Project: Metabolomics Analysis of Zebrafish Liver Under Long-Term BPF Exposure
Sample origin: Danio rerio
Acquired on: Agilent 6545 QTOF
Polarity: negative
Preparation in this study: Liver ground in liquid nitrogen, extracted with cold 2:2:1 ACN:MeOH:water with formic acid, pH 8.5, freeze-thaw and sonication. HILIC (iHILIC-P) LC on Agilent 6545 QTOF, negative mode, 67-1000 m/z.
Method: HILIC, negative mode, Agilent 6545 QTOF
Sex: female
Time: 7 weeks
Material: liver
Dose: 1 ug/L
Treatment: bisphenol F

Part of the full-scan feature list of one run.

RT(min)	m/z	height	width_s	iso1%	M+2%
1.84	556.3	1.9e5	4	19	2
1.84	582.3	1.9e4	4	21	-
1.84	617.3	1.4e4	3	25	-
1.84	619.3	1.2e4	3	25	-
1.84	547.3	1.2e4	4	23	-
1.84	540.3	1.1e4	4	25	-
1.84	524.3	8.8e3	4	24	-
1.84	452.3	8.7e3	3	-	-
1.84	580.3	5.5e3	4	-	-
1.84	409.2	4.2e3	4	-	-
1.84	129.0	3.3e3	4	-	-
1.84	498.3	2.9e3	9	26	-
1.84	602.3	1.5e3	4	-	-
1.84	566.3	1.4e3	4	-	-
1.84	599.3	1.2e3	4	-	-
1.84	554.3	1.1e3	4	-	-
1.84	545.3	9.9e2	4	-	-
1.84	435.3	9.4e2	4	-	-
1.84	85.0	6.3e2	4	-	-
1.85	514.3	1.4e5	4	20	4
1.85	121.0	3.9e4	4	-	-
1.85	91.0	1.0e4	125	6	-
1.85	568.3	4.2e3	5	-	-
1.85	101.1	2.5e3	4	-	-
1.85	597.3	1.9e3	4	-	-
1.85	115.1	7.1e2	12	-	-
1.85	215.0	6.2e2	10	-	-
1.87	117.1	2.8e3	4	-	-
1.87	275.6	1.8e3	6	-	-
1.87	75.0	6.2e2	120	-	-
1.89	224.1	1.5e3	4	-	-
1.89	210.0	9.5e2	4	-	-
1.90	190.1	5.0e2	5	-	-
1.90	143.1	4.8e2	29	-	-
1.94	556.4	2.5e3	8	34	-
1.94	325.2	7.3e2	45	-	-
1.94	237.1	7.3e2	100	-	-
1.95	157.1	5.4e2	10	-	-
1.95	730.3	4.8e2	4	-	-
1.97	280.1	1.5e3	9	-	-
1.97	297.2	5.1e2	43	-	-
1.99	96.0	8.1e2	141	-	-
2.02	188.0	1.5e3	8	-	-
2.04	672.3	1.2e3	12	42	-
2.05	498.3	6.6e3	10	29	8
2.07	234.1	6.9e3	11	10	5
2.07	177.0	9.8e2	10	-	-
2.09	145.0	1.2e4	9	5	-
2.10	127.0	1.4e3	11	-	-
2.10	408.0	1.2e3	12	-	-
2.14	208.9	5.3e2	40	-	-
2.17	115.1	6.3e2	16	-	-
2.19	111.0	1.5e3	9	-	-
2.19	157.1	5.2e2	17	-	-
2.19	477.2	5.2e2	12	-	-
2.19	101.0	5.1e2	6	-	-
2.20	77.0	9.4e2	136	-	-
2.20	83.0	8.5e2	37	-	-
2.20	231.6	4.8e2	14	-	-
2.24	111.0	2.8e3	8	-	-
2.25	267.0	4.9e2	7	-	-
2.27	210.0	2.7e3	11	-	-
2.30	330.1	5.7e3	13	17	5
2.30	539.3	6.8e2	14	-	-
2.30	143.1	5.9e2	33	-	-
2.32	185.0	1.5e3	10	-	-
2.32	85.0	7.7e2	16	-	-
2.32	258.9	5.1e2	109	-	-
2.33	115.1	6.7e2	15	-	-
2.35	103.0	4.9e3	12	-	-
2.35	157.1	4.8e2	10	-	-
2.40	311.2	8.4e2	9	-	-
2.40	87.0	7.7e2	14	-	-
2.42	155.0	5.1e2	44	-	-
2.43	336.9	9.1e2	38	-	-
2.47	173.0	2.5e3	42	-	-
2.52	311.2	8.1e2	11	-	-
2.53	126.9	5.2e2	10	-	-
2.55	195.0	1.3e3	11	-	-
2.55	89.0	4.7e2	47	-	-
2.62	328.1	6.1e2	20	-	-
2.65	273.1	4.9e2	8	-	-
2.67	236.0	1.2e3	12	-	-
2.73	220.1	8.9e2	19	-	-
2.73	89.0	5.3e2	8	-	-
2.77	357.1	1.2e3	14	-	-
2.78	221.1	4.8e2	15	-	-
2.80	188.1	6.5e2	13	-	-
2.82	266.1	6.3e2	10	-	-
2.83	134.0	3.5e3	13	-	-
2.83	89.0	9.8e2	6	-	-
2.83	187.0	6.9e2	16	-	-
2.83	115.1	6.0e2	28	-	-
2.83	87.0	5.8e2	12	-	-
2.88	221.0	2.6e3	15	-	-
2.88	117.0	1.9e3	14	-	-
2.88	395.0	5.5e2	16	-	-
2.88	144.0	5.1e2	13	-	-
2.90	263.0	3.1e3	13	9	-
2.93	143.1	4.7e2	20	-	-
